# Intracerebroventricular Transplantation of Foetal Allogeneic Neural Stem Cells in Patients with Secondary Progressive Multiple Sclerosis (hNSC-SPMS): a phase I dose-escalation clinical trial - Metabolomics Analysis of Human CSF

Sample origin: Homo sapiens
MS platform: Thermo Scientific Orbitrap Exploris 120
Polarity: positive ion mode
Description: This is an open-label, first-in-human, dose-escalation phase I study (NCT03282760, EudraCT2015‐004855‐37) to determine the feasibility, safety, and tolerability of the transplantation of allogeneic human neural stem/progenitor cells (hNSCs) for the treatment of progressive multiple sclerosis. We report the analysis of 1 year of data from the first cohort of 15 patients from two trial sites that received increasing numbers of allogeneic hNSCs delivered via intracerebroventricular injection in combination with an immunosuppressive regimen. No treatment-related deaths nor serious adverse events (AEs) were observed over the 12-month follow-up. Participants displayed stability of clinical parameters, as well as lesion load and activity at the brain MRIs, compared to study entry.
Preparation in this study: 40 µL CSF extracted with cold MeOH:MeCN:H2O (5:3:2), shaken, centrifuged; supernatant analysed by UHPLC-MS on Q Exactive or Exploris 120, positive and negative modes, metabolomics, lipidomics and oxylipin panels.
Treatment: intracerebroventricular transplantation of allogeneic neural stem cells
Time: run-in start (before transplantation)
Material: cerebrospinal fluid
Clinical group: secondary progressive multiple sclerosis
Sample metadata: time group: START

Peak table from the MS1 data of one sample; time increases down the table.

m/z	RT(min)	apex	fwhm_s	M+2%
467.102	0.65	1.7e5	3	-
337.075	0.65	1.6e5	4	-
493.202	0.65	1.3e5	2	-
161.128	0.65	1.3e5	3	-
541.121	0.65	1.1e5	4	-
122.058	0.65	1.0e5	3	-
149.019	0.66	1.8e5	2	-
234.894	0.66	7.3e5	1	-
262.916	0.66	7.1e5	1	-
260.949	0.66	2.1e5	1	-
200.041	0.66	1.9e5	2	-
287.070	0.66	1.4e5	1	-
168.063	0.66	1.3e5	2	-
694.615	0.66	8.0e5	1	-
638.653	0.66	5.3e5	1	-
396.790	0.66	4.4e5	1	-
150.932	0.66	4.3e5	1	-
350.811	0.66	3.3e5	1	-
366.197	0.66	9.8e4	2	-
692.618	0.67	7.7e5	1	-
398.741	0.67	7.5e5	1	-
98.919	0.67	7.2e5	1	-
512.707	0.67	6.7e5	1	-
224.865	0.67	6.4e5	1	-
340.782	0.67	6.2e5	1	-
454.748	0.67	6.0e5	1	-
408.770	0.67	5.3e5	1	-
328.802	0.67	4.9e5	1	-
282.824	0.67	4.7e5	1	-
280.826	0.67	4.2e5	1	-
348.814	0.67	3.2e5	1	-
410.767	0.67	2.5e5	1	-
272.795	0.67	8.6e5	1	-
270.798	0.67	7.5e5	1	-
666.526	0.67	7.4e5	1	-
554.646	0.67	6.5e5	1	-
400.738	0.67	6.0e5	1	-
378.729	0.67	4.7e5	1	-
724.484	0.67	4.7e5	1	-
562.634	0.67	4.5e5	1	-
332.750	0.67	4.5e5	1	-
564.585	0.67	4.4e5	1	-
504.675	0.67	4.4e5	1	-
274.792	0.67	4.3e5	1	-
142.901	0.67	3.9e5	2	-
622.544	0.67	3.9e5	1	-
726.481	0.67	3.5e5	1	-
212.839	0.67	3.2e5	1	-
328.756	0.67	3.1e5	1	-
612.561	0.67	2.6e5	1	-
259.028	0.67	2.5e5	2	-
432.904	0.67	1.9e5	1	-
195.099	0.67	1.5e5	4	-
277.214	0.67	1.3e5	3	-
177.025	0.67	1.0e5	1	-
424.872	0.68	8.9e5	1	-
604.573	0.68	8.9e5	1	-
784.440	0.68	8.6e5	1	-
448.668	0.68	8.0e5	1	-
482.831	0.68	7.8e5	1	-
494.647	0.68	7.2e5	1	-
308.955	0.68	7.2e5	2	-
390.709	0.68	7.1e5	1	-
436.688	0.68	7.1e5	1	-
552.605	0.68	6.4e5	1	-
446.671	0.68	6.4e5	1	-
422.875	0.68	6.3e5	1	-
504.872	0.68	6.3e5	1	-
610.564	0.68	6.0e5	1	-
540.789	0.68	5.9e5	1	-
480.833	0.68	5.7e5	1	-
330.753	0.68	5.6e5	1	-
316.986	0.68	5.5e5	1	-
484.827	0.68	5.3e5	1	-
598.748	0.68	5.3e5	1	-
786.437	0.68	5.2e5	1	-
778.449	0.68	5.1e5	1	-
426.869	0.68	4.8e5	1	-
502.875	0.68	4.8e5	1	-
544.617	0.68	4.7e5	1	-
386.715	0.68	4.7e5	1	-
504.629	0.68	4.6e5	1	-
250.996	0.68	4.6e5	2	-
506.626	0.68	4.6e5	1	-
542.786	0.68	4.5e5	1	-
328.999	0.68	4.2e5	1	-
600.745	0.68	4.2e5	1	-
658.704	0.68	3.5e5	1	-
368.910	0.68	3.4e5	1	-
508.623	0.68	3.4e5	1	-
798.417	0.68	3.4e5	1	-
538.792	0.68	3.3e5	1	-
562.588	0.68	3.1e5	1	-
444.674	0.68	3.0e5	1	-
566.582	0.68	2.9e5	1	-
716.664	0.68	2.9e5	2	-
624.541	0.68	2.9e5	1	-
796.420	0.68	2.8e5	1	-
214.836	0.68	2.7e5	2	-
374.945	0.68	2.7e5	1	-
596.751	0.68	2.1e5	1	-
660.701	0.68	2.0e5	1	-
788.434	0.68	2.0e5	1	-
554.602	0.68	1.9e5	1	-
170.970	0.68	1.8e5	2	-
544.783	0.68	1.8e5	1	-
310.952	0.68	1.3e5	1	-
610.760	0.68	8.5e5	1	-
612.757	0.68	8.3e5	1	-
498.837	0.68	8.2e5	1	-
152.032	0.68	7.4e5	1	-
554.798	0.68	7.1e5	1	-
90.055	0.68	6.9e5	2	-
844.591	0.68	6.4e5	1	-
672.713	0.68	6.4e5	1	-
846.589	0.68	6.3e5	1	-
786.633	0.68	5.5e5	1	-
550.805	0.68	5.3e5	1	-
608.763	0.68	4.9e5	1	-
728.675	0.68	4.8e5	1	-
614.754	0.68	4.8e5	1	-
784.636	0.68	4.0e5	1	-
730.671	0.68	3.9e5	1	-
726.677	0.68	3.7e5	1	-
185.032	0.68	3.7e5	2	-
156.042	0.68	3.6e5	2	-
674.710	0.68	3.0e5	1	-
510.817	0.68	2.6e5	1	-
512.814	0.68	1.7e5	1	-
221.988	0.68	1.7e5	1	-
279.946	0.68	1.3e5	1	-
604.935	0.68	1.2e5	1	-
231.145	0.69	7.1e5	1	-
263.074	0.69	6.9e5	3	-
316.111	0.69	6.5e5	1	-
616.948	0.69	4.7e5	1	-
211.019	0.69	4.5e5	1	-
501.030	0.69	4.5e5	1	-
115.063	0.69	4.5e5	1	-
436.884	0.69	4.4e5	1	-
189.135	0.69	4.2e5	1	-
434.887	0.69	3.5e5	1	-
276.119	0.69	3.4e5	1	-
556.795	0.69	3.0e5	1	-
103.039	0.69	3.0e5	1	-
354.077	0.69	3.0e5	2	-
263.008	0.69	2.6e5	1	-
263.027	0.69	1.6e5	1	-
249.156	0.69	8.4e5	1	-
499.033	0.69	7.1e5	1	-
332.095	0.69	5.4e5	2	-
127.039	0.69	4.2e5	7	-
119.086	0.69	3.9e5	2	-
429.062	0.69	3.1e5	1	-
87.044	0.69	2.9e5	1	-
233.063	0.69	2.6e5	2	-
129.066	0.69	2.6e5	1	-
117.055	0.69	2.4e5	3	-
87.081	0.69	2.2e5	1	-
145.047	0.69	2.1e5	1	-
335.095	0.69	2.1e5	1	-
184.095	0.69	2.1e5	2	-
105.055	0.69	1.8e5	1	-
85.028	0.69	1.3e5	2	-
115.039	0.69	1.2e5	4	-
101.060	0.69	6.3e4	2	-
146.118	0.70	4.3e5	1	-
133.074	0.70	2.9e5	1	-
310.113	0.70	2.8e5	2	-
170.033	0.70	2.2e5	1	-
162.998	0.70	1.9e5	1	-
138.055	0.70	9.6e4	2	-
187.058	0.70	5.8e5	1	-
198.087	0.70	2.4e5	1	-
131.118	0.70	2.4e5	1	-
129.054	0.70	2.1e5	1	-
292.103	0.70	1.3e5	2	-
252.972	0.71	7.8e5	1	-
280.553	0.71	7.1e5	1	-
232.154	0.71	6.9e5	1	-
314.085	0.71	6.6e5	1	-
256.093	0.71	5.8e5	1	-
173.042	0.71	5.7e5	1	-
245.077	0.71	5.3e5	1	-
244.079	0.71	5.2e5	2	-
560.099	0.71	5.1e5	1	-
137.046	0.71	5.1e5	1	-
274.092	0.71	4.9e5	1	-
171.113	0.71	4.8e5	1	-
282.120	0.71	4.7e5	1	-
280.053	0.71	4.6e5	1	-
559.099	0.71	4.3e5	1	-
558.097	0.71	4.2e5	1	-
157.097	0.71	4.0e5	1	-
233.113	0.71	3.7e5	1	-
257.074	0.71	3.5e5	1	-
148.060	0.71	3.0e5	1	-
267.009	0.71	2.9e5	1	-
557.098	0.71	2.9e5	1	-
186.112	0.71	2.8e5	1	-
176.128	0.71	2.5e5	1	-
189.073	0.71	2.5e5	2	-
148.982	0.71	2.2e5	1	-
212.103	0.71	2.1e5	1	-
158.118	0.71	2.1e5	1	-
224.128	0.71	2.0e5	1	-
102.128	0.71	1.9e5	2	-
194.118	0.71	1.8e5	1	-
148.097	0.71	1.7e5	1	-
222.007	0.71	1.6e5	1	-
133.050	0.71	1.5e5	2	-
174.112	0.71	1.5e5	1	-
143.082	0.71	1.3e5	2	-
274.954	0.71	1.3e5	1	-
157.013	0.71	1.1e5	3	-
106.050	0.71	1.1e5	2	-
159.028	0.71	7.3e5	1	-
171.149	0.71	7.0e5	2	-
276.144	0.71	6.0e5	1	-
287.980	0.71	4.7e5	1	-
562.102	0.71	4.4e5	1	-
281.554	0.71	4.3e5	1	-
211.069	0.71	4.3e5	1	-
213.000	0.71	3.0e5	1	-
79.021	0.71	2.6e5	2	-
172.133	0.71	2.4e5	3	-
153.066	0.71	2.3e5	1	-
167.056	0.71	2.1e5	2	-
304.912	0.71	2.0e5	1	-
174.014	0.71	1.9e5	1	-
231.084	0.71	1.8e5	2	-
152.047	0.71	1.6e5	1	-
148.043	0.71	1.6e5	1	-
94.065	0.71	1.6e5	2	-
263.016	0.71	1.5e5	2	-
219.084	0.71	1.5e5	1	-
115.050	0.71	1.5e5	1	-
113.035	0.71	1.5e5	1	-
159.113	0.71	1.4e5	1	-
212.043	0.71	1.3e5	2	-
111.055	0.71	1.1e5	2	-
186.076	0.71	9.0e4	3	-
280.995	0.71	8.8e4	1	-
270.967	0.71	8.7e4	3	-
142.086	0.71	8.6e4	2	-
135.003	0.71	6.4e5	1	-
182.985	0.71	4.2e5	1	-
250.038	0.71	3.5e5	1	-
141.959	0.71	3.4e5	2	-
114.055	0.71	3.2e5	2	-
242.982	0.71	1.8e5	1	-
210.050	0.71	1.6e5	2	-
277.032	0.71	1.4e5	1	-
191.962	0.71	1.3e5	3	-
129.055	0.71	1.3e5	2	-
176.066	0.71	1.3e5	1	-
76.039	0.71	1.2e5	2	-
155.070	0.71	8.7e4	4	-
282.279	0.71	7.6e4	26	-
445.120	0.72	6.4e5	81	-
84.045	0.72	6.2e5	9	-
82.945	0.72	5.0e5	4	-
132.987	0.72	4.9e5	1	-
253.216	0.72	2.2e5	83	-
285.242	0.72	1.6e5	11	-
128.071	0.72	1.6e5	68	-
158.081	0.72	1.1e5	4	-
521.136	0.72	9.0e4	23	-
233.079	0.72	6.2e4	1	-
634.151	0.72	5.8e4	1	-
477.146	0.72	3.0e5	11	-
520.139	0.72	1.1e5	68	-
183.086	0.72	1.0e5	2	-
265.023	0.72	8.0e4	1	-
306.958	0.72	7.1e4	2	-
656.227	0.72	5.9e4	4	-
296.926	0.72	5.6e4	2	-
285.206	0.72	5.3e4	21	-
269.211	0.73	3.3e5	85	-
240.181	0.73	2.3e5	2	-
372.738	0.73	1.6e5	3	-
188.071	0.73	1.5e5	3	-
374.735	0.73	1.2e5	3	-
492.846	0.73	9.9e4	2	-
238.967	0.73	9.6e4	3	-
316.776	0.73	9.3e4	4	-
594.158	0.73	8.7e4	66	-
220.118	0.73	7.8e4	2	-
370.741	0.73	7.4e4	3	-
158.154	0.73	7.2e4	7	-
430.697	0.73	7.0e4	3	-
432.694	0.73	6.8e4	4	-
239.149	0.73	3.8e5	3	-
314.779	0.73	1.7e5	4	-
312.782	0.73	8.7e4	5	-
284.207	0.73	6.0e4	3	-
205.097	0.74	1.5e5	4	-
185.128	0.74	1.5e5	3	-
284.134	0.74	5.8e4	2	-
582.208	0.74	1.0e5	4	-
478.146	0.74	8.9e4	8	-
476.322	0.75	1.7e5	4	-
384.690	0.76	7.2e4	5	-
322.738	0.77	9.5e4	6	-
382.693	0.77	8.8e4	5	-
147.003	0.77	5.7e4	2	-
266.776	0.77	1.3e5	5	-
208.818	0.78	1.5e5	5	-
110.522	0.78	1.1e5	2	-
316.939	0.78	1.0e5	3	-
258.980	0.78	2.9e5	3	-
189.888	0.78	1.0e5	6	-
191.885	0.78	7.5e4	6	-
190.967	0.78	5.4e4	8	-
236.998	0.79	6.8e5	4	-
99.512	0.79	4.7e5	2	-
111.020	0.79	3.5e5	2	-
324.735	0.79	1.4e5	5	-
189.972	0.79	5.4e4	6	-
170.961	0.79	1.6e5	9	-
206.820	0.79	1.4e5	6	-
264.779	0.79	8.9e4	5	-
213.983	0.79	7.0e4	7	-
268.773	0.79	6.1e4	5	-
151.937	0.80	1.4e5	11	-
326.732	0.80	9.5e4	5	-
173.957	0.80	7.1e4	8	-
163.956	0.80	5.4e4	8	-
300.826	0.80	5.2e4	4	-
149.940	0.80	4.5e5	9	-
171.959	0.80	5.7e4	62	-
298.829	0.80	5.6e4	5	-
131.930	0.80	5.4e5	11	-
304.912	0.81	7.7e4	6	-
105.520	0.81	4.1e5	4	-
145.990	0.81	2.1e5	5	-
133.927	0.81	1.7e5	9	-
125.986	0.81	8.5e4	5	-
134.039	0.81	7.5e4	4	-
110.519	0.81	7.0e4	5	-
119.029	0.81	6.7e4	2	-
82.537	0.82	7.8e5	6	-
109.023	0.82	2.5e5	5	-
102.034	0.82	1.4e5	6	-
212.043	0.82	1.2e5	9	-
168.983	0.82	9.7e4	6	-
308.858	0.82	8.4e4	2	-
138.512	0.82	5.7e4	2	-
106.520	0.82	5.5e4	6	-
127.979	0.82	4.1e5	4	-
110.522	0.82	3.2e5	6	-
94.045	0.82	1.8e5	5	-
99.010	0.82	1.4e5	4	-
73.532	0.82	1.3e5	7	-
169.006	0.82	1.3e5	4	-
167.013	0.82	6.5e4	6	-
280.995	0.82	5.3e4	3	-
140.996	0.83	5.8e4	12	-
111.519	0.83	7.5e4	6	-
120.024	0.83	5.3e4	6	-
182.029	0.84	1.0e5	5	-
157.009	0.84	7.9e4	4	-
143.040	0.84	7.4e4	5	-
193.930	0.84	7.0e4	6	-
119.029	0.84	6.0e4	1	-
271.985	0.84	1.2e5	4	-
71.029	0.84	6.2e4	6	-
126.972	0.86	1.0e5	6	-
142.966	0.86	6.1e4	5	-
170.982	0.86	7.2e4	5	-
186.993	0.87	1.2e5	6	-
190.987	0.87	1.2e5	5	-
137.988	0.88	9.5e4	6	-
204.123	0.89	3.8e5	2	-
90.507	0.89	2.5e5	8	-
353.266	0.89	9.5e4	13	-
132.512	0.89	6.7e4	1	-
211.069	0.89	5.8e4	1	-
173.042	0.89	5.1e5	1	-
155.974	0.89	1.2e5	57	-
135.003	0.89	9.6e4	5	-
360.319	0.89	8.8e4	61	-
280.553	0.89	8.1e4	1	-
114.972	0.89	6.1e4	4	-
250.985	0.89	5.5e4	1	-
144.020	0.89	5.3e4	2	-
123.507	0.89	5.2e4	1	-
140.987	0.89	9.8e4	4	-
173.985	0.89	9.0e4	9	-
233.982	0.90	1.8e5	2	-
148.043	0.90	1.1e5	2	-
224.128	0.90	8.4e4	4	-
174.034	0.90	7.5e4	3	-
256.103	0.90	6.5e4	3	-
137.046	0.90	7.4e5	1	-
230.990	0.90	7.1e5	1	-
147.029	0.90	7.1e5	1	-
175.024	0.90	6.7e5	1	-
193.034	0.90	5.6e5	1	-
212.008	0.90	5.1e5	1	-
